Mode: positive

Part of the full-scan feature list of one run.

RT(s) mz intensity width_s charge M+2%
455 566.452 1.8e3 18 - -
455 741.404 9.7e3 3 - -
455 740.484 7.3e3 3 - -
455 628.537 3.2e3 58 - -
455 592.469 2.7e3 29 - -
455 260.172 1.8e3 2 - -
455 235.169 6.9e3 3 - -
455 207.136 3.4e3 3 - -
455 428.171 2.5e3 4 - -
455 386.252 2.2e3 3 - -
455 245.227 2.1e3 1 - -
455 770.578 2.0e3 3 - -
455 115.053 2.0e3 3 - -
455 203.180 1.8e3 3 - -
455 223.167 1.8e3 2 - -
455 443.120 1.7e3 3 - -
455 264.268 1.7e3 29 - -
455 399.257 1.6e3 5 - -
455 249.185 1.6e3 3 - -
455 222.153 1.6e3 2 - -
456 411.181 9.5e3 4 1 -
456 687.389 6.5e3 3 1 41
456 782.851 5.9e3 2 - -
456 305.562 5.5e3 2 - -
456 365.160 4.3e3 4 - -
456 794.597 3.7e3 3 1 -
456 358.164 2.6e3 3 - -
456 306.432 2.5e3 1 - -
456 601.518 2.0e3 23 - -
456 128.061 2.0e3 1 - -
456 588.444 1.9e3 8 - -
456 177.162 1.6e3 1 - -
456 836.615 3.6e3 4 - -
456 429.155 3.0e3 5 - -
456 604.536 2.8e3 62 - -
456 417.198 2.7e3 3 - -
456 721.582 2.0e3 36 - -
456 748.603 1.9e3 8 - -
456 909.549 1.8e3 5 - -
456 395.205 1.7e3 4 - -
456 599.503 2.3e3 64 - -
456 720.560 1.7e3 7 - -
457 484.434 9.4e3 3 1 -
457 271.151 2.1e3 2 - -
457 689.559 2.0e3 39 - -
457 575.504 1.9e3 5 - -
457 605.550 7.3e3 177 - -
457 510.450 3.9e3 3 1 -
457 505.350 2.1e3 8 - -
457 242.282 1.5e3 5 - -
457 479.167 1.5e3 5 - -
457 171.145 1.8e3 3 - -
457 425.286 9.5e3 3 1 -
457 448.363 1.9e3 2 - -
458 313.274 2.6e3 3 - -
458 895.571 1.6e3 3 - -
458 128.019 1.7e3 13 - -
458 284.295 2.0e3 3 - -
459 627.534 7.5e3 85 - -
459 796.595 3.2e3 2 - -
459 566.461 1.6e3 3 - -
459 633.520 3.4e3 4 - -
459 284.292 2.0e3 6 - -
459 399.250 1.8e3 4 - -
459 343.286 1.1e4 18 2 -
459 655.499 2.6e3 4 1 -
459 174.126 2.1e3 3 - -
459 889.525 1.7e3 5 - -
460 387.182 1.0e4 4 1 33
460 369.209 9.2e3 2 - -
460 217.104 6.4e3 9 - -
460 437.194 4.9e3 29 1 -
460 280.095 3.6e3 11 - -
460 313.252 2.9e3 2 - -
460 384.307 2.3e3 4 - -
460 560.418 2.2e3 5 - -
460 575.503 2.2e3 17 - -
460 243.883 2.0e3 49 - -
460 370.208 1.9e3 2 - -
460 200.972 1.8e3 81 - -
460 227.127 1.6e3 16 - -
460 375.225 4.5e3 3 - -
460 376.318 3.8e3 4 1 -
460 284.910 3.5e3 39 - -
461 764.545 1.8e3 12 - -
461 844.529 1.7e3 14 - -
461 171.149 1.6e3 6 - -
461 770.580 2.4e3 3 - -
461 199.188 6.5e3 146 - -
461 271.158 1.9e3 5 - -
461 625.519 1.7e3 73 - -
462 319.193 8.9e3 3 1 -
462 344.242 3.4e3 3 - -
462 362.243 3.0e3 3 - -
462 360.221 2.9e3 3 - -
462 341.161 2.5e3 3 - -
462 601.518 2.1e3 24 - -
462 639.389 1.6e3 2 - -
462 335.162 1.6e3 3 - -
462 216.083 1.5e3 7 - -
